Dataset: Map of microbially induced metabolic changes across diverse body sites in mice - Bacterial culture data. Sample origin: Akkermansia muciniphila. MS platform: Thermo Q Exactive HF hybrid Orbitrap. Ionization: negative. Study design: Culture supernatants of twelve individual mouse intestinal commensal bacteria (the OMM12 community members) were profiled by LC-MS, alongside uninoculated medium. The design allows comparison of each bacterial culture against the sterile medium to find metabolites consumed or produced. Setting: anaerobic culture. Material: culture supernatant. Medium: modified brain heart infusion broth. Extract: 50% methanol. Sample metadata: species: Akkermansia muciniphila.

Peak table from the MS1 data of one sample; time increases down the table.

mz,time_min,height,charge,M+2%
431.228,7.28,1.0e4,1,-
277.118,7.28,9.3e3,-,-
333.103,7.28,8.6e3,-,-
68.014,7.28,8.2e3,-,-
112.963,7.29,5.1e4,-,-
336.857,7.29,8.2e3,-,-
391.197,7.29,6.4e3,-,-
113.007,7.31,4.4e4,-,-
311.048,7.31,1.7e4,-,-
333.030,7.31,7.6e3,-,-
180.875,7.32,3.6e4,1,-
358.197,7.32,2.5e4,1,-
300.134,7.32,9.5e3,-,-
354.163,7.33,1.6e4,-,-
372.212,7.33,1.3e4,-,-
113.008,7.36,4.5e4,-,-
362.874,7.36,9.3e3,-,-
112.995,7.36,8.1e3,-,-
116.928,7.37,3.2e4,-,-
299.121,7.37,1.7e4,-,-
430.028,7.37,1.6e4,-,-
240.910,7.37,7.1e3,-,-
100.953,7.37,6.9e3,-,-
98.972,7.38,3.6e4,-,-
303.095,7.38,1.7e4,-,-
146.082,7.38,1.2e4,-,-
333.074,7.38,1.2e4,-,-
252.045,7.40,1.0e4,-,-
286.956,7.40,7.2e3,-,-
255.131,7.41,2.0e4,-,-
142.981,7.41,1.2e4,-,-
119.976,7.41,1.2e4,-,-
289.955,7.41,1.0e4,-,-
283.957,7.41,6.8e3,-,-
251.972,7.41,6.7e3,-,-
264.027,7.42,4.3e4,1,7
325.995,7.42,3.2e4,1,-
384.027,7.42,2.9e4,1,-
279.134,7.42,2.9e4,1,-
465.171,7.42,2.7e4,1,-
121.913,7.42,2.7e4,-,-
383.121,7.42,2.0e4,-,-
455.100,7.42,1.9e4,1,-
156.063,7.42,1.5e4,-,-
140.985,7.42,1.5e4,-,-
332.014,7.42,1.5e4,-,-
329.988,7.42,1.5e4,-,-
238.024,7.42,1.2e4,-,-
270.035,7.42,1.2e4,-,-
179.055,7.42,1.2e4,-,-
228.084,7.42,1.1e4,-,-
452.014,7.42,1.0e4,-,-
202.048,7.42,1.0e4,-,-
287.955,7.42,7.4e3,-,-
264.001,7.42,7.3e3,-,-
533.158,7.42,7.1e3,-,-
400.001,7.42,6.4e3,-,-
187.888,7.42,6.3e3,-,-
397.068,7.42,6.3e3,-,-
135.970,7.43,5.0e4,-,-
320.160,7.43,4.9e4,1,-
341.107,7.43,3.0e4,1,-
161.045,7.43,2.6e4,-,-
347.977,7.43,1.1e4,-,-
123.911,7.43,1.1e4,-,-
348.158,7.43,8.9e3,-,-
388.147,7.43,7.5e3,-,-
172.957,7.43,6.7e3,-,-
560.273,7.43,6.6e3,-,-
296.064,7.46,1.7e4,1,34
350.170,7.47,1.1e4,-,-
398.189,7.47,9.4e3,1,-
184.072,7.47,8.0e3,-,-
286.103,7.47,7.8e3,-,-
401.239,7.47,6.6e3,-,-
181.071,7.48,1.3e4,-,-
587.266,7.48,1.0e4,-,-
595.271,7.48,1.0e4,1,-
288.122,7.48,7.0e3,-,-
146.923,7.50,3.5e4,-,-
84.009,7.50,2.0e4,-,-
213.123,7.50,1.4e4,-,-
358.197,7.50,1.3e4,-,-
129.016,7.50,1.0e4,-,-
98.972,7.51,4.7e4,-,-
105.960,7.51,4.2e4,-,-
265.118,7.51,3.9e4,1,-
153.032,7.51,1.5e4,-,-
144.977,7.51,1.3e4,-,-
255.134,7.51,6.7e3,-,-
401.128,7.52,4.4e4,1,-
245.095,7.52,1.2e4,-,-
331.205,7.53,1.3e4,-,-
100.967,7.53,6.9e3,-,-
457.192,7.53,6.8e3,-,-
372.212,7.56,1.4e4,-,-
304.132,7.56,8.2e3,-,-
284.098,7.57,5.1e4,-,-
105.960,7.57,4.0e4,-,-
749.348,7.57,1.6e4,-,-
210.124,7.57,7.8e3,-,-
328.044,7.58,4.7e4,1,-
112.963,7.58,4.5e4,-,-
392.181,7.58,1.6e4,1,-
291.145,7.58,1.4e4,1,-
337.150,7.58,1.2e4,-,-
396.031,7.58,7.7e3,-,-
113.007,7.60,5.3e4,-,-
112.963,7.60,4.5e4,-,-
112.995,7.60,6.8e3,-,-
193.072,7.61,1.5e4,-,-
112.963,7.62,5.7e4,-,-
561.276,7.62,1.1e4,1,-
112.978,7.62,8.6e3,-,-
265.118,7.64,3.0e4,1,-
210.087,7.64,2.4e4,-,-
588.895,7.64,1.3e4,-,-
112.993,7.64,9.3e3,-,-
409.244,7.64,7.6e3,-,-
112.978,7.64,7.3e3,-,-
452.921,7.65,3.8e4,1,-
520.908,7.65,2.5e4,1,-
400.907,7.65,1.4e4,-,-
470.223,7.65,8.5e3,-,-
112.963,7.66,6.1e4,-,-
84.990,7.66,4.3e4,-,-
523.250,7.66,3.6e4,1,-
516.247,7.66,3.2e4,1,-
272.160,7.66,2.6e4,1,-
332.920,7.66,2.4e4,-,-
628.261,7.66,1.3e4,1,-
112.977,7.66,9.2e3,-,-
112.995,7.66,8.5e3,-,-
536.882,7.66,8.4e3,-,-
112.993,7.66,7.9e3,-,-
264.933,7.67,2.9e4,-,-
257.077,7.67,2.8e4,1,-
182.043,7.67,1.0e4,-,-
586.285,7.67,8.4e3,-,-
113.007,7.69,5.6e4,1,-
114.055,7.69,1.3e4,-,-
184.072,7.69,1.2e4,-,-
553.228,7.70,4.0e4,1,-
105.960,7.70,3.5e4,-,-
249.963,7.70,1.4e4,-,-
357.213,7.70,1.4e4,1,-
468.894,7.70,1.2e4,-,-
302.171,7.70,1.2e4,-,-
112.975,7.70,8.1e3,-,-
401.239,7.70,6.9e3,-,-
344.181,7.71,1.7e4,-,-
226.130,7.71,1.6e4,-,-
123.911,7.71,1.6e4,-,-
323.082,7.71,1.3e4,-,-
112.993,7.71,1.0e4,-,-
621.215,7.71,6.4e3,-,-
274.118,7.72,1.6e4,-,-
121.913,7.74,4.2e4,-,-
219.080,7.74,2.5e4,-,-
291.145,7.75,5.3e4,1,-
215.066,7.75,2.9e4,-,-
156.077,7.75,2.5e4,-,-
284.160,7.75,2.5e4,1,-
447.223,7.75,1.0e4,1,-
359.132,7.75,6.7e3,-,-
112.995,7.75,6.3e3,-,-
285.105,7.76,4.7e4,1,-
192.928,7.76,3.0e4,-,-
289.079,7.76,2.4e4,-,-
243.061,7.76,2.4e4,1,-
470.187,7.76,2.2e4,1,-
588.196,7.76,2.1e4,1,-
657.323,7.76,1.7e4,-,-
228.098,7.76,1.3e4,-,-
312.116,7.76,1.2e4,-,-
328.186,7.76,1.1e4,-,-
112.977,7.76,9.5e3,-,-
353.093,7.76,8.2e3,-,-
277.118,7.77,4.1e4,-,-
299.121,7.77,3.7e4,1,-
309.132,7.77,1.4e4,-,-
363.187,7.77,1.2e4,-,-
358.172,7.77,1.2e4,-,-
243.145,7.77,9.7e3,-,-
193.072,7.77,8.5e3,-,-
401.067,7.77,8.2e3,-,-
237.098,7.77,7.1e3,-,-
523.213,7.79,6.7e3,-,-
408.176,7.79,6.5e3,-,-
84.990,7.80,3.9e4,-,-
358.197,7.80,3.7e4,1,-
258.145,7.80,3.6e4,1,-
363.177,7.80,2.9e4,1,-
272.160,7.80,1.1e4,-,-
319.090,7.80,6.7e3,-,-
251.103,7.81,4.4e4,1,-
511.215,7.81,8.9e3,1,-
278.113,7.82,1.5e4,-,-
615.312,7.82,1.2e4,1,-
304.129,7.82,9.5e3,-,-
495.187,7.84,4.8e4,1,-
401.128,7.84,2.0e4,-,-
383.228,7.84,1.1e4,1,-
366.163,7.84,1.1e4,-,-
357.213,7.84,1.0e4,-,-
173.092,7.84,9.1e3,-,-
563.174,7.84,7.7e3,1,-
215.103,7.84,7.4e3,-,-
234.831,7.84,6.3e3,-,-
287.067,7.85,2.9e4,-,-
323.082,7.85,1.9e4,-,-
314.134,7.85,8.2e3,-,-
384.173,7.85,8.1e3,-,-
358.124,7.85,7.0e3,-,-
121.913,7.89,4.8e4,-,-
318.736,7.89,4.2e4,-,-
112.963,7.89,3.6e4,-,-
279.097,7.89,2.4e4,-,-
182.873,7.89,1.3e4,-,-
123.911,7.90,2.2e4,-,-
415.218,7.90,9.1e3,-,-
281.110,7.91,1.9e4,-,-
249.090,7.93,2.8e4,1,-
643.310,7.93,2.7e4,1,-
157.869,7.93,2.6e4,1,-
100.905,7.93,8.4e3,-,-
156.873,7.93,7.2e3,-,-
486.255,7.93,7.0e3,-,-
165.902,7.93,6.3e3,-,-
226.799,7.94,3.5e4,-,-
324.080,7.94,1.4e4,-,-
356.181,7.94,1.1e4,-,-
316.113,7.94,1.0e4,-,-
190.842,7.94,9.4e3,-,-
292.129,7.94,9.2e3,-,-
293.113,7.95,4.3e4,1,-
512.270,7.95,3.5e4,1,-
228.798,7.95,3.5e4,-,-
112.963,7.95,2.6e4,-,-
468.280,7.95,1.9e4,1,-
644.339,7.95,9.0e3,1,-
408.176,7.95,8.8e3,-,-
346.142,7.95,7.7e3,-,-
258.145,7.96,4.9e4,1,-
302.171,7.96,3.1e4,1,-
270.145,7.96,2.2e4,-,-
251.102,7.98,6.3e4,1,-
260.103,7.98,1.1e4,-,-
319.090,7.98,8.6e3,-,-
242.077,7.99,3.1e4,-,-
113.007,7.99,3.1e4,-,-
400.218,7.99,2.1e4,-,-
206.102,7.99,2.0e4,-,-
687.417,7.99,2.0e4,1,-
408.080,7.99,1.8e4,1,-
314.171,7.99,1.8e4,-,-
378.176,7.99,1.8e4,-,-
544.242,7.99,1.6e4,1,-
212.114,7.99,9.9e3,-,-
320.127,7.99,7.4e3,-,-
313.100,7.99,7.3e3,-,-
98.972,8.00,3.7e4,-,-
136.861,8.00,2.5e4,-,-
98.906,8.00,2.1e4,-,-
210.087,8.00,1.5e4,-,-
344.181,8.00,1.3e4,-,-
138.859,8.00,1.0e4,-,-
322.139,8.00,6.3e3,-,-
146.082,8.00,6.3e3,-,-
244.129,8.01,4.1e4,-,-
349.098,8.01,7.5e3,-,-
672.234,8.01,7.4e3,-,-
100.903,8.01,7.3e3,-,-
259.090,8.03,4.6e4,-,-
602.281,8.03,3.3e4,1,-
158.043,8.03,1.0e4,-,-
284.160,8.03,9.4e3,-,-
358.158,8.03,6.9e3,-,-
413.239,8.03,6.7e3,-,-
286.109,8.03,6.5e3,-,-
426.123,8.04,6.6e4,1,-
288.155,8.04,6.0e4,-,-
205.064,8.04,5.5e4,-,-
341.107,8.04,4.9e4,1,-
281.113,8.04,4.0e4,-,-
74.024,8.04,3.8e4,-,-
431.139,8.04,3.5e4,1,-
377.084,8.04,3.1e4,-,-
343.197,8.04,2.4e4,-,-
430.155,8.04,2.3e4,-,-
230.113,8.04,2.2e4,-,-
230.063,8.04,2.1e4,-,-
385.208,8.04,2.1e4,1,-
630.296,8.04,2.1e4,-,-
400.090,8.04,1.8e4,-,-
290.113,8.04,1.7e4,-,-
523.087,8.04,1.6e4,-,-
357.213,8.04,1.4e4,-,-
254.025,8.04,1.2e4,-,-
469.019,8.04,1.2e4,-,-
229.079,8.04,1.1e4,-,-
471.074,8.04,1.1e4,-,-
559.233,8.04,8.6e3,-,-
233.969,8.04,8.2e3,-,-
225.048,8.04,7.6e3,-,-
88.040,8.05,6.4e4,-,-
223.083,8.05,4.2e4,-,-
327.116,8.05,4.0e4,1,-
397.219,8.05,3.2e4,-,-
156.027,8.05,2.3e4,-,-
193.072,8.05,2.0e4,-,-
271.090,8.05,1.8e4,-,-
718.373,8.05,1.8e4,-,-
286.077,8.05,1.3e4,-,-
379.081,8.05,1.2e4,-,-
315.166,8.05,1.2e4,-,-
174.955,8.05,7.2e3,-,-
265.093,8.07,1.0e4,-,-
341.181,8.07,8.8e3,-,-
617.274,8.07,6.7e3,-,-
401.202,8.07,6.4e3,-,-
292.129,8.08,4.3e4,-,-
440.249,8.08,3.6e4,1,-
472.239,8.08,3.2e4,-,-
262.085,8.08,2.8e4,-,-
227.103,8.08,2.1e4,-,-
278.113,8.08,2.1e4,-,-
548.245,8.08,1.6e4,-,-
292.139,8.08,7.5e3,-,-
526.286,8.08,6.4e3,-,-
350.134,8.08,6.4e3,-,-
427.218,8.08,6.3e3,-,-
250.093,8.09,3.9e4,1,-
360.176,8.09,1.5e4,-,-
290.087,8.09,8.5e3,-,-
303.062,8.09,7.9e3,-,-
484.275,8.09,7.0e3,-,-
185.092,8.10,5.5e4,-,-
267.095,8.10,3.1e4,1,-
439.218,8.10,1.7e4,-,-
454.265,8.10,1.5e4,-,-
386.153,8.10,1.3e4,-,-
335.082,8.10,6.8e3,-,-
264.109,8.12,5.1e4,-,-
241.079,8.12,2.3e4,-,-
349.160,8.12,1.0e4,-,-
237.087,8.13,3.9e4,-,-
447.190,8.13,2.4e4,-,-
473.223,8.13,1.0e4,-,-
574.253,8.13,8.1e3,-,-
310.114,8.13,6.3e3,-,-
116.928,8.14,5.1e4,-,-
330.165,8.14,5.1e4,1,-
293.113,8.14,2.8e4,-,-
435.198,8.14,2.3e4,-,-
360.187,8.14,1.9e4,-,-
174.076,8.14,1.8e4,-,-
312.116,8.15,4.5e4,-,-
326.132,8.15,3.9e4,-,-
505.195,8.15,2.2e4,-,-
277.085,8.15,2.1e4,-,-
279.097,8.15,1.7e4,-,-
386.203,8.15,1.3e4,-,-
406.192,8.15,1.3e4,-,-
242.125,8.15,1.1e4,-,-
174.955,8.15,7.9e3,-,-
526.213,8.15,7.5e3,-,-
84.990,8.17,3.7e4,-,-
640.329,8.17,3.3e4,1,-
309.108,8.17,1.9e4,-,-
373.171,8.17,1.6e4,-,-
431.213,8.17,7.0e3,-,-
415.182,8.17,6.8e3,-,-
306.093,8.18,6.0e4,-,-
329.182,8.18,2.7e4,-,-
360.176,8.18,1.8e4,-,-
84.009,8.18,1.5e4,-,-
348.122,8.18,1.3e4,-,-
421.181,8.18,1.1e4,-,-
129.016,8.18,6.7e3,-,-
74.024,8.19,5.4e4,-,-
216.048,8.19,4.0e4,-,-
388.171,8.19,3.7e4,-,-
144.027,8.19,1.7e4,-,-
240.009,8.19,1.2e4,-,-
237.090,8.19,8.1e3,-,-
179.055,8.19,7.4e3,-,-
342.165,8.20,6.1e4,-,-
315.166,8.20,4.9e4,1,-
113.035,8.20,4.6e4,-,-
114.019,8.20,2.2e4,-,-
248.904,8.20,2.1e4,-,-
230.114,8.20,1.7e4,-,-
187.072,8.20,1.0e4,-,-
201.037,8.20,8.5e3,-,-
273.108,8.20,7.7e3,-,-
445.228,8.20,7.5e3,-,-
359.192,8.20,7.0e3,-,-
252.098,8.20,6.5e3,-,-
372.137,8.20,6.4e3,-,-
